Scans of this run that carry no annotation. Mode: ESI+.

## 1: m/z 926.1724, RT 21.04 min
质荷比	相对强度
339.9186	0.08
524.1049	0.03
534.1792	0.01
552.0898	1.00
552.7746	0.03
570.1002	0.11
665.5182	0.04
666.4909	0.03
909.0151	0.11

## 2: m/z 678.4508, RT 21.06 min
质荷比	相对强度
177.0347	1.00
177.8780	0.03
184.0194	0.12
221.0710	0.02
291.2078	0.05
309.0538	0.02
335.1763	0.03
353.2447	0.01
535.2454	0.01
537.5009	0.02
618.4555	0.05
660.4612	0.05
661.4684	0.45

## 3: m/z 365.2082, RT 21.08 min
质荷比	相对强度
123.1017	0.03
157.0242	0.03
159.0410	0.04
161.0898	0.03
185.0849	0.04
187.1220	0.03
199.1907	0.05
201.1366	0.04
203.1445	0.04
213.1284	0.08
215.1689	0.06
227.1843	0.03
229.2207	0.04
239.1185	0.07
241.1816	0.05
245.2092	0.03
253.1241	0.15
255.2224	0.09
267.2462	0.06
269.2297	0.05
281.2395	0.07
283.2350	0.07
291.1579	0.03
295.1507	0.06
299.2132	0.06
307.1752	0.04
308.0894	0.09
309.1199	1.00
319.2164	0.04
323.1993	0.07
327.2225	0.05
329.2317	0.12
330.2165	0.09
337.1949	0.10
347.2078	0.60
348.2560	0.22

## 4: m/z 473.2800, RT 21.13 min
质荷比	相对强度
151.1068	0.02
163.1067	0.03
311.1186	0.32
323.1299	0.06
361.1532	0.02
365.1620	0.02
373.1787	0.01
389.2020	1.00
389.8230	0.04
391.1694	0.01
399.1975	0.08
403.2792	0.02
417.2220	0.26
437.2943	0.01
455.2608	0.25
456.2112	0.01

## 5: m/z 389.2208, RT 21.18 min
质荷比	相对强度
129.0283	0.23
136.9681	0.09
241.1512	0.04
245.1351	0.03
249.1929	0.03
259.0953	0.04
263.1607	0.05
269.2559	0.05
270.3401	0.08
271.2521	0.03
277.1654	0.06
279.2379	0.05
287.3164	0.04
288.3036	0.03
292.2934	0.06
298.2981	0.21
299.3303	0.09
314.3306	0.07
315.1934	0.41
316.3378	0.06
319.1560	0.06
329.2345	0.07
331.2935	0.05
332.2916	0.61
333.1810	1.00
334.1939	0.05
342.3548	0.04
343.2477	0.12
345.1993	0.04
347.2197	0.04
351.3307	0.04
353.2469	0.09
361.2760	0.11
370.2817	0.31
371.2639	0.76
372.1949	0.12

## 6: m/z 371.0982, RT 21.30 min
质荷比	相对强度
91.0568	0.10
149.0438	0.04
226.2513	0.03
266.9971	0.05
268.9766	0.08
281.0490	0.03
285.0077	1.00
299.0596	0.06
315.1127	0.04
315.1570	0.61
324.2683	0.02
343.2601	0.05
353.2479	0.05
355.0672	0.39
371.0977	0.03

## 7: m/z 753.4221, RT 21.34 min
质荷比	相对强度
184.0650	0.04
277.3251	0.02
340.0546	0.15
361.2928	0.45
362.2625	0.11
364.2969	0.08
365.2942	0.06
379.3217	1.00
389.2866	0.03
390.3103	0.04
392.3267	0.33
393.2758	0.23
419.3007	0.02
459.2784	0.02
469.2455	0.03
491.2266	0.03
497.4204	0.03
568.3820	0.03
612.4922	0.09
630.3831	0.02
655.5592	0.18
675.5854	0.03
693.5792	0.04
694.5326	0.04
697.3870	0.04
707.4088	0.04
709.5073	0.03
710.5435	0.10
711.3647	0.03
717.6036	0.06
718.4008	0.06
725.8510	0.04
735.4277	0.48
736.4238	0.59
737.5062	0.03
743.9574	0.03

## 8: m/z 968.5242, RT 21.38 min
质荷比	相对强度
289.1312	0.06
419.4951	0.03
475.2916	0.05
493.1922	0.06
546.4706	0.09
573.3395	0.15
632.4974	0.03
699.4957	0.03
703.3677	1.00
704.1818	0.06
719.3914	0.03
726.4142	0.03
756.0447	0.03
759.4072	0.09
817.4296	0.16
833.4512	0.03
835.5265	0.07
847.5363	0.03
848.4924	0.03
849.3750	0.03
853.6448	0.05
857.4248	0.48
877.5574	0.03
883.2682	0.06
892.3597	0.03
906.6974	0.03
907.5696	0.02
909.6608	0.02
912.6210	0.04
932.7956	0.04
933.5328	0.05
937.8608	0.03
939.0591	0.03
950.5491	0.18
951.6421	0.70
952.4626	0.03

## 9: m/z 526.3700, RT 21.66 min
质荷比	相对强度
184.0254	0.24
185.0040	0.08
186.0252	0.02
270.2496	0.03
271.2483	0.04
385.2307	0.03
506.5105	0.03
507.3891	1.00
508.3638	0.63
509.3630	0.05

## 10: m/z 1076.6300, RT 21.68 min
质荷比	相对强度
265.2467	0.05
266.2092	0.03
284.2678	0.02
325.2966	0.01
546.5921	0.01
547.4518	0.01
549.4276	0.09
550.3500	0.17
551.3930	0.10
611.3732	0.01
639.7894	0.01
742.7208	0.01
794.1076	0.02
795.2910	0.03
833.6693	0.07
834.5123	0.35
835.4976	1.00
868.5203	0.01
939.7339	0.02
955.6291	0.01
991.5384	0.01
1000.4690	0.01
1040.5500	0.01
1044.6200	0.01
1058.6948	0.07
1059.6821	0.09

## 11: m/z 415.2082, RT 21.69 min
质荷比	相对强度
91.0305	0.03
97.0756	0.01
109.0534	0.01
117.0164	0.01
119.0359	1.00
126.9937	0.08
133.0059	0.06
145.0129	0.01
151.0091	0.02
217.0517	0.01
247.0778	0.04
251.1730	0.01
259.1344	0.02
270.2377	0.06
271.2314	0.03
277.0584	0.07
279.0957	0.04
288.3460	0.02
295.0636	0.30
298.3355	0.01
326.9294	0.01
345.2253	0.02
359.1513	0.04
369.2783	0.01
379.2101	0.01
396.3984	0.01
397.2378	0.12
398.2461	0.02

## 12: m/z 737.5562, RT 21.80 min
质荷比	相对强度
103.0381	0.25
174.9088	0.12
177.0893	0.37
184.0722	1.00
197.1565	0.13
259.0031	0.13
376.9217	0.12
384.9780	0.13
428.3723	0.15
457.7499	0.12
474.3116	0.14
549.6525	0.14
640.4611	0.17

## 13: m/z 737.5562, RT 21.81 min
质荷比	相对强度
177.1108	0.09
184.0078	0.18
263.2271	0.24
385.3476	0.06
393.2148	0.06
475.4248	0.06
485.3264	0.08
509.4982	0.07
510.5999	0.07
552.4225	0.16
574.0226	0.06
583.5052	0.07
596.5303	0.08
601.3694	0.06
603.2921	0.06
608.4249	0.06
613.4382	0.06
635.5780	0.10
639.5167	0.46
661.9335	0.07
677.4673	0.13
681.3808	0.11
691.5168	0.11
692.6719	0.07
693.3897	0.07
695.4398	0.10
701.4537	0.16
702.5295	0.17
705.6125	0.08
707.4623	0.23
714.2540	0.07
719.4696	1.00
720.4194	0.60
721.1041	0.11
728.4626	0.07
729.1078	0.07

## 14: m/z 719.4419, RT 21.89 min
质荷比	相对强度
184.0039	0.02
267.0623	0.02
366.1821	0.03
368.1413	0.03
432.1944	0.02
460.1655	0.01
478.1257	0.06
488.2153	0.18
516.2233	0.12
526.2857	0.01
534.1678	0.19
544.2598	1.00
544.8662	0.04
572.2513	0.03
582.3132	0.02
590.1248	0.06
600.3407	0.20
638.4915	0.03
643.4843	0.01
656.4092	0.09
689.2634	0.02
701.4327	0.01

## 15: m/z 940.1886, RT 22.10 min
质荷比	相对强度
95.0850	0.03
106.1181	0.02
107.0845	0.03
111.1102	0.03
121.1004	0.04
142.8810	0.03
149.1328	0.03
163.1471	0.20
173.1305	0.10
181.1570	0.10
209.2028	0.03
221.7625	0.03
340.0018	1.00
503.9644	0.03
531.7538	0.03
584.1644	0.04
653.6736	0.03

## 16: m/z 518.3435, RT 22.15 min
质荷比	相对强度
104.1062	0.14
146.9807	0.06
165.1695	0.02
167.9193	0.02
184.0726	0.06
213.0556	0.03
236.9713	0.02
250.2505	0.09
251.0436	0.07
252.0490	0.02
256.2672	0.03
262.2508	1.00
264.2663	0.05
280.2611	0.19
280.7464	0.02
333.0660	0.03
415.3125	0.03
440.4037	0.02
459.2441	0.25
461.2635	0.08
461.9767	0.02
472.2544	0.04
499.5010	0.02

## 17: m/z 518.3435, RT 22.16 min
质荷比	相对强度
245.1955	0.03
256.2415	0.03
262.2003	0.58
264.1707	0.05
280.2028	0.07
295.2206	0.03
377.2574	0.10
378.2431	0.06
389.2364	0.04
391.2816	0.05
392.2787	0.09
399.3243	0.02
429.3357	0.03
435.3669	0.03
443.3984	0.04
444.4260	0.05
445.2696	0.16
458.3210	0.03
459.2369	0.23
461.2622	0.14
462.2311	0.18
472.3154	0.10
473.4218	0.04
475.3239	0.04
482.2892	0.03
483.2849	0.15
488.4938	0.13
489.9576	0.04
495.8227	0.02
499.3481	0.12
500.4223	1.00
501.3386	0.42
502.3498	0.03
507.7346	0.03
509.2246	0.04
510.0133	0.04

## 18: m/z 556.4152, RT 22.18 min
质荷比	相对强度
169.0268	0.03
181.0586	0.02
183.0412	0.01
197.0311	0.04
213.1049	0.01
241.0655	0.04
251.1205	0.02
270.2701	0.82
286.2259	0.02
297.1320	1.00
304.2614	0.03
374.1865	0.09
415.2627	0.07
486.3559	0.01
500.3457	0.03
510.4421	0.01
512.3320	0.02
513.3175	0.01
538.3345	0.09
539.4183	0.22
547.5999	0.01

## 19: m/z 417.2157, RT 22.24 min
质荷比	相对强度
119.1346	0.01
120.0670	0.01
121.0472	0.03
129.0416	0.12
130.0576	0.01
165.0012	0.02
233.1104	0.02
297.0922	0.07
305.0731	0.03
311.1216	0.08
323.1214	0.04
333.2049	0.01
337.1161	0.01
343.1245	0.02
347.1108	0.07
349.1508	0.01
361.1385	1.00
375.1671	0.06
381.2925	0.01
389.2029	0.84
399.2096	0.22
400.2134	0.01
417.2132	0.08

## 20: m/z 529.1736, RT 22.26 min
质荷比	相对强度
155.0439	0.05
269.0904	0.02
270.2028	0.01
315.1223	0.02
323.0007	0.01
329.2091	0.02
332.2069	0.02
335.2171	0.01
339.9246	0.06
387.2935	0.07
388.2487	0.06
399.2117	0.01
403.1946	0.02
409.2702	0.01
413.2711	0.02
417.1909	0.02
437.2686	0.01
441.2314	0.01
455.2440	0.13
456.2784	0.04
458.2578	0.01
467.3143	0.01
468.3539	0.01
469.2563	0.01
472.2440	0.03
473.2380	0.50
483.3059	0.02
484.3909	0.01
485.3760	0.01
486.2305	0.01
493.3440	0.02
510.4060	0.08
511.9658	1.00
512.6581	0.02

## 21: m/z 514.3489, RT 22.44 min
质荷比	相对强度
257.2308	0.01
270.2068	0.07
271.2908	0.02
288.2381	0.03
316.3718	0.01
329.1203	0.02
385.1629	0.07
399.4013	0.03
400.3909	0.02
427.3907	0.01
441.2356	1.00
442.0733	0.02
443.3012	0.07
444.3040	0.03
458.3501	0.04
459.3460	0.01
468.4178	0.02
469.3348	0.03
478.5741	0.02
479.3820	0.02
495.4344	0.04
496.5087	0.13
497.3275	0.41
505.1924	0.03
505.9603	0.03

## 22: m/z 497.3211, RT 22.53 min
质荷比	相对强度
104.1063	0.46
105.1103	0.09
126.1230	0.06
173.2219	0.05
184.0721	1.00
185.0747	0.23
196.8429	0.06
218.2064	0.05
239.2936	0.05
262.0976	0.06
270.2786	0.06
294.8162	0.06
381.2132	0.18
418.6951	0.07
427.2159	0.06
441.2141	0.80
451.2878	0.07
479.3275	0.08
484.2199	0.05

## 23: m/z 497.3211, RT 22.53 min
质荷比	相对强度
104.0865	0.03
184.0371	0.13
185.0626	0.03
311.1708	0.01
341.3116	0.01
342.2625	0.04
367.2867	0.04
381.1676	0.08
385.1808	0.03
395.3091	0.04
397.2520	0.02
423.2166	0.01
436.7083	0.01
440.3083	0.01
441.2035	0.66
442.2326	0.08
451.3086	0.10
452.4259	0.01
453.4185	0.08
459.3776	0.03
461.2009	0.06
462.0485	0.02
467.1590	0.01
469.3572	0.01
478.4864	0.05
479.3254	1.00
480.3092	0.13
488.2059	0.01

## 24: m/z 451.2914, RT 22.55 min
质荷比	相对强度
281.1254	0.02
315.2268	0.10
345.2372	0.06
351.2031	0.22
381.2139	0.13
385.3049	0.01
397.3043	0.03
415.3146	1.00
421.2812	0.03
433.2801	0.02
451.2892	0.76

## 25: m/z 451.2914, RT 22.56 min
质荷比	相对强度
351.1810	0.09
381.1984	0.17
382.1970	0.02
395.2175	0.03
415.3184	1.00
416.3108	0.03
421.2691	0.04
433.2932	0.07
434.3102	0.03
451.2870	0.12

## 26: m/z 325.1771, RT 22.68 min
质荷比	相对强度
75.0281	0.07
109.1377	0.04
121.0594	0.04
123.0861	0.04
135.0389	0.25
149.1691	0.05
151.1327	0.03
163.1371	0.05
173.0894	0.05
195.2410	0.04
213.0938	0.04
219.1549	0.04
227.1360	0.05
233.2057	0.14
241.2255	0.04
243.2334	0.06
249.2645	0.04
251.1710	0.17
253.1040	0.04
255.2319	0.12
263.3004	0.06
267.2492	0.04
268.1501	0.06
269.1089	0.61
279.2374	0.07
281.1309	0.08
282.2686	0.05
283.2032	0.08
289.2958	0.14
293.2861	0.04
295.3332	0.07
297.2338	0.22
306.2484	0.08
307.2116	1.00
308.3095	0.08
325.1780	0.68

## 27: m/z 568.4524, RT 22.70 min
质荷比	相对强度
149.0717	0.02
151.1191	0.01
167.1371	0.01
183.9688	0.01
195.0469	0.16
268.3018	0.01
281.1125	0.28
298.2831	0.02
309.1977	0.02
310.1908	0.03
340.1948	0.03
342.1814	0.06
354.2939	0.01
358.1718	1.00
359.2394	0.02
386.2598	0.01
520.4442	0.02
524.4314	0.03
532.5335	0.01
533.4178	0.01
550.4320	0.41
551.3823	0.11

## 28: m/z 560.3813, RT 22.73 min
质荷比	相对强度
191.0254	0.03
209.1812	0.04
235.2037	0.04
243.1796	0.05
279.1786	0.02
291.2441	0.13
316.3571	0.04
335.2913	0.05
343.1719	0.17
360.3429	0.03
361.3321	0.02
364.2534	0.04
375.2841	0.03
397.3293	0.05
405.3203	0.02
417.1761	0.28
419.3939	0.08
427.3902	0.03
434.2903	0.04
445.3301	0.06
446.4242	0.08
455.4945	0.03
479.4517	0.03
487.3897	0.05
490.4802	0.13
501.3801	0.08
504.3599	0.11
514.4154	0.06
517.2405	0.03
524.4534	0.06
525.5183	0.09
542.3922	0.47
543.3817	1.00
544.5168	0.03
551.3608	0.04
552.1363	0.04

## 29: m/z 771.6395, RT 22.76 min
质荷比	相对强度
184.0064	0.16
195.0340	0.05
309.2854	0.03
339.2429	0.03
363.3701	0.04
364.2896	0.06
382.0235	0.03
402.3153	0.02
407.3070	0.11
408.2446	0.09
409.0828	0.03
433.2403	0.05
459.3267	0.08
461.2925	0.03
487.2759	0.04
503.3522	0.03
530.4216	0.03
548.8608	0.03
577.6672	0.02
586.5327	0.06
599.5543	0.09
630.5677	0.12
631.4703	0.06
666.5457	0.02
673.6194	0.11
674.6265	0.05
711.6721	0.05
712.5409	0.07
715.3922	0.02
728.5132	0.03
729.5812	0.03
736.4769	0.08
753.4795	0.35
754.5071	1.00
755.1187	0.03
760.5698	0.02

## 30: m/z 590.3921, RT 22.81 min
质荷比	相对强度
132.0552	0.22
177.0377	0.23
288.2368	0.01
291.2341	0.02
303.1391	0.02
335.2163	0.01
336.1835	0.01
380.1786	0.06
381.3606	0.01
392.2921	0.04
418.3566	0.01
447.1842	0.06
448.0108	0.01
449.4067	0.03
492.4000	0.01
503.3891	0.01
514.4174	0.03
529.5157	0.01
530.3910	0.04
531.3134	0.01
534.1849	0.03
544.2148	0.02
554.3448	0.01
555.2957	0.04
560.3347	0.04
572.4576	0.15
573.3872	1.00
574.3834	0.02
581.0558	0.01

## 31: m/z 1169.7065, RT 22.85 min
质荷比	相对强度
264.3018	0.02
274.1201	0.02
292.1460	0.02
483.3271	0.01
506.6852	0.01
518.5339	0.08
519.3275	0.02
520.4142	0.01
536.5328	0.22
554.5521	0.08
580.4019	0.01
629.0817	0.01
664.5381	0.02
698.5925	0.42
699.2086	0.02
701.5453	0.01
716.6494	0.18
827.4144	0.01
860.7683	0.26
878.7960	0.09
897.6059	0.01
918.0066	0.01
1029.1477	0.02
1134.6602	0.03
1151.7876	1.00
1152.6843	0.04
1153.4292	0.02

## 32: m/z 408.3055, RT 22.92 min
质荷比	相对强度
155.0858	0.02
184.1108	0.02
206.2345	0.02
220.1321	0.15
221.1071	1.00
222.1120	0.20
248.1377	0.09
249.1259	0.30
250.1183	0.99
251.0520	0.03
266.1031	0.78
267.2198	0.02
268.1573	0.02
294.1335	0.09
295.1873	0.02
296.1242	0.02
310.2641	0.01
334.3092	0.09
335.2702	0.02
337.4085	0.02
338.1528	0.01
347.8500	0.01
351.2773	0.03
352.1707	0.18
353.1783	0.01
362.2657	0.79
363.2384	0.01
364.2397	0.03
372.3286	0.03
373.2721	0.02
380.3373	0.02
390.2697	0.28
391.2600	0.14
398.9115	0.01
399.8345	0.02
406.2657	0.24

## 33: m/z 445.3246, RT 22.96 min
质荷比	相对强度
185.1422	0.01
244.1028	0.02
288.2368	0.03
289.2440	0.01
333.1589	0.01
345.1877	1.00
346.1575	0.07
385.2766	0.02
389.1956	0.10
415.2802	0.13
416.2290	0.01
427.2700	0.19
428.2713	0.02
429.0545	0.07

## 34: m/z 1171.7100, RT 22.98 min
质荷比	相对强度
285.1309	0.05
302.3588	0.02
303.3364	0.03
482.3511	0.03
520.6963	0.03
536.9521	0.07
537.7591	0.08
538.5027	0.06
555.6732	0.06
618.3939	0.04
664.4583	0.03
698.8284	0.07
699.6363	0.18
700.6245	0.05
718.5543	0.08
723.3195	0.03
742.4196	0.03
858.5319	0.03
861.7315	0.07
862.6337	0.20
878.5396	0.03
880.7264	0.12
897.4348	0.03
911.6894	0.03
1048.7723	0.02
1052.8127	0.03
1066.8274	0.04
1079.6893	0.03
1084.8207	0.02
1090.5199	0.04
1113.4307	0.03
1114.6091	0.03
1127.9708	0.08
1152.7603	0.11
1153.7432	1.00
1154.6699	0.06

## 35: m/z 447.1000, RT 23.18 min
质荷比	相对强度
305.2683	0.02
321.0970	0.03
335.1248	0.01
345.2146	0.04
346.1960	0.17
347.2530	0.02
359.1303	0.01
363.2840	0.01
373.2168	0.01
383.2903	0.01
389.2694	0.01
390.1981	0.04
391.2032	1.00
401.2564	0.01
411.4525	0.02
416.2758	0.02
428.2769	0.06
429.2806	0.28
430.3515	0.04
431.1535	0.06
438.4968	0.01

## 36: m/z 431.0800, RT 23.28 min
质荷比	相对强度
143.1039	0.01
171.1082	0.08
311.2807	0.01
316.3239	0.01
318.9103	0.03
320.8890	0.06
341.0143	0.16
342.0164	0.16
343.0071	1.00
360.0785	0.01
361.0276	0.06
374.2512	0.02
375.2005	0.03
385.3050	0.02
412.3165	0.02
413.2492	0.07
415.0589	0.01
422.1074	0.01

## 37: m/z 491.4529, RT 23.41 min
质荷比	相对强度
209.2127	0.02
210.1201	1.00
227.1945	0.38
354.2030	0.01
402.9857	0.01
435.2413	0.13
453.2960	0.01
456.4236	0.01
473.3796	0.05
474.4248	0.61
475.1106	0.03

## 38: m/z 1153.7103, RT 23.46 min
质荷比	相对强度
466.2133	0.04
520.4717	0.37
536.6986	0.12
538.1874	0.05
556.7190	0.04
680.5732	0.04
682.6525	0.21
684.6045	0.06
695.4139	0.05
700.6339	0.17
724.5171	0.05
796.7828	0.04
810.4111	0.07
823.6742	0.04
844.7102	0.31
845.8472	0.11
846.8960	0.18
852.4952	0.07
862.5200	0.24
887.3920	0.07
888.3840	0.08
911.8528	0.04
928.7590	0.06
1002.0814	0.05
1017.6747	0.06
1090.8104	0.06
1097.3026	0.10
1098.1412	0.18
1110.5511	0.10
1117.9679	0.10
1118.6836	0.18
1125.2863	0.08
1135.6492	1.00
1136.2646	0.08
1137.3475	0.09
1138.2700	0.05

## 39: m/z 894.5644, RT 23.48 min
质荷比	相对强度
487.2906	0.01
527.2737	0.03
543.2818	0.04
597.2211	0.06
599.3990	0.03
635.3706	0.02
653.2480	0.40
691.3822	0.10
708.1314	0.03
709.3287	1.00
710.2539	0.01
747.4246	0.22
765.3658	0.90
766.4082	0.01
803.4677	0.08
821.3327	0.07
859.5650	0.07
876.6064	0.03

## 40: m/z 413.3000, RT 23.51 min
质荷比	相对强度
167.1115	0.22
245.0963	0.01
273.1379	0.01
301.1459	0.03
329.2203	0.07
357.1872	1.00
357.8272	0.04
395.2395	0.06

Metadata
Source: Homo sapiens
MS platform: LTQ Orbitrap Velos
Preparation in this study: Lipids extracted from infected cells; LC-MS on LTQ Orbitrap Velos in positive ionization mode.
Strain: 2B4
Material: cells
Treatment: mock infection
Dose: MOI 5
Method: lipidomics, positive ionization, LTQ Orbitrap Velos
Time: 72 h post-infection
Dataset: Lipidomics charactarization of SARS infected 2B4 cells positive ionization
